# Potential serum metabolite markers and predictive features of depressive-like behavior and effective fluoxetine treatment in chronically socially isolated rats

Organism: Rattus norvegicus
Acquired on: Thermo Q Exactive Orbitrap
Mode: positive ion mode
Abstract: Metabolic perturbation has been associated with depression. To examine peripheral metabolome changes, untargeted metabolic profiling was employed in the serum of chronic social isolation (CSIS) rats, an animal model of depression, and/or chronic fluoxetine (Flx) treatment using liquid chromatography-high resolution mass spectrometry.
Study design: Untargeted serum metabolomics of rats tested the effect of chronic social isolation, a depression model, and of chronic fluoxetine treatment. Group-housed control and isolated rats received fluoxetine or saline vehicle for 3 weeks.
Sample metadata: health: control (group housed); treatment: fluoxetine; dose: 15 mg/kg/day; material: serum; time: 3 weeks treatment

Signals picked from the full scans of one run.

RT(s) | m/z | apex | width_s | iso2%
295 | 377.207 | 2.4e4 | 26 | -
295 | 199.144 | 2.3e4 | 13 | -
295 | 460.398 | 2.1e4 | 16 | -
298 | 144.138 | 1.0e6 | 17 | -
298 | 88.039 | 5.9e5 | 43 | -
298 | 225.123 | 4.1e5 | 17 | -
298 | 168.065 | 1.9e5 | 57 | -
298 | 243.133 | 1.6e5 | 13 | -
298 | 585.269 | 1.3e5 | 17 | -
298 | 478.409 | 8.0e4 | 26 | -
298 | 301.138 | 5.8e4 | 17 | -
298 | 252.195 | 3.9e4 | 20 | -
298 | 458.201 | 3.6e4 | 20 | -
298 | 137.059 | 2.9e4 | 13 | -
298 | 163.058 | 2.5e4 | 16 | -
298 | 99.063 | 2.2e4 | 66 | -
298 | 172.133 | 2.0e4 | 16 | -
301 | 204.138 | 8.8e5 | 13 | -
301 | 177.039 | 5.7e5 | 23 | -
301 | 194.066 | 5.7e5 | 20 | -
301 | 219.174 | 5.6e5 | 17 | -
301 | 325.084 | 2.9e5 | 26 | -
301 | 291.048 | 1.7e5 | 23 | -
301 | 173.096 | 1.5e5 | 16 | -
301 | 129.018 | 1.2e5 | 20 | -
301 | 199.021 | 1.0e5 | 20 | -
301 | 340.250 | 7.8e4 | 17 | -
301 | 347.066 | 6.7e4 | 23 | -
301 | 564.064 | 6.2e4 | 13 | -
301 | 141.018 | 6.1e4 | 20 | -
301 | 250.037 | 5.1e4 | 23 | -
301 | 423.274 | 5.0e4 | 20 | -
301 | 95.013 | 4.8e4 | 20 | -
301 | 265.110 | 3.8e4 | 23 | -
301 | 240.195 | 3.6e4 | 30 | -
301 | 472.119 | 3.4e4 | 16 | -
301 | 308.169 | 3.4e4 | 40 | -
301 | 113.023 | 3.2e4 | 13 | -
301 | 379.206 | 2.6e4 | 13 | -
304 | 134.096 | 3.8e5 | 17 | -
304 | 156.138 | 9.8e4 | 16 | -
304 | 620.202 | 6.2e4 | 13 | -
304 | 260.149 | 5.8e4 | 26 | -
304 | 249.133 | 1.9e4 | 20 | -
308 | 484.204 | 2.7e5 | 13 | -
308 | 174.185 | 2.3e5 | 13 | -
308 | 450.378 | 2.0e5 | 30 | -
308 | 542.246 | 1.8e5 | 13 | -
308 | 231.097 | 5.4e4 | 17 | -
308 | 537.133 | 4.3e4 | 13 | -
308 | 278.211 | 3.6e4 | 26 | -
308 | 111.007 | 2.1e4 | 16 | -
311 | 350.289 | 3.6e5 | 17 | -
311 | 214.180 | 1.8e5 | 17 | -
311 | 129.066 | 1.5e5 | 20 | -
311 | 120.044 | 9.8e4 | 17 | -
311 | 269.074 | 6.6e4 | 17 | -
311 | 115.050 | 6.1e4 | 13 | -
311 | 186.149 | 3.8e4 | 17 | -
311 | 85.039 | 2.6e4 | 60 | -
314 | 229.118 | 1.3e6 | 20 | -
314 | 130.050 | 1.1e6 | 20 | -
314 | 247.128 | 7.4e5 | 20 | -
314 | 211.068 | 6.9e5 | 20 | -
314 | 269.110 | 3.0e5 | 17 | -
314 | 171.076 | 2.3e5 | 17 | -
314 | 150.055 | 2.1e5 | 57 | -
314 | 172.060 | 1.7e5 | 17 | -
314 | 187.107 | 1.4e5 | 17 | -
314 | 406.351 | 1.2e5 | 17 | -
314 | 247.092 | 1.0e5 | 17 | -
314 | 267.097 | 9.8e4 | 17 | -
314 | 148.112 | 7.5e4 | 20 | -
314 | 560.430 | 6.7e4 | 20 | -
314 | 190.107 | 5.3e4 | 13 | -
314 | 102.037 | 4.8e4 | 83 | -
314 | 393.183 | 3.7e4 | 13 | -
314 | 220.100 | 3.7e4 | 27 | -
314 | 147.076 | 3.0e4 | 17 | -
314 | 227.042 | 3.0e4 | 17 | -
314 | 114.128 | 2.9e4 | 13 | -
318 | 377.145 | 1.2e6 | 17 | -
318 | 144.982 | 1.2e6 | 50 | -
318 | 132.102 | 7.5e5 | 20 | -
318 | 206.084 | 7.4e5 | 34 | -
318 | 124.112 | 4.4e5 | 20 | -
318 | 253.118 | 3.5e5 | 20 | -
318 | 84.081 | 2.3e5 | 108 | -
318 | 271.128 | 1.6e5 | 20 | -
318 | 138.091 | 1.5e5 | 30 | -
318 | 137.107 | 1.4e5 | 33 | -
318 | 238.111 | 6.7e4 | 93 | -
318 | 156.065 | 6.2e4 | 17 | -
318 | 61.041 | 5.7e4 | 50 | -
318 | 288.252 | 5.3e4 | 30 | -
318 | 274.164 | 5.1e4 | 20 | -
318 | 338.341 | 4.4e4 | 30 | -
318 | 169.097 | 4.4e4 | 23 | -
318 | 85.011 | 4.1e4 | 27 | -
318 | 188.128 | 3.3e4 | 23 | -
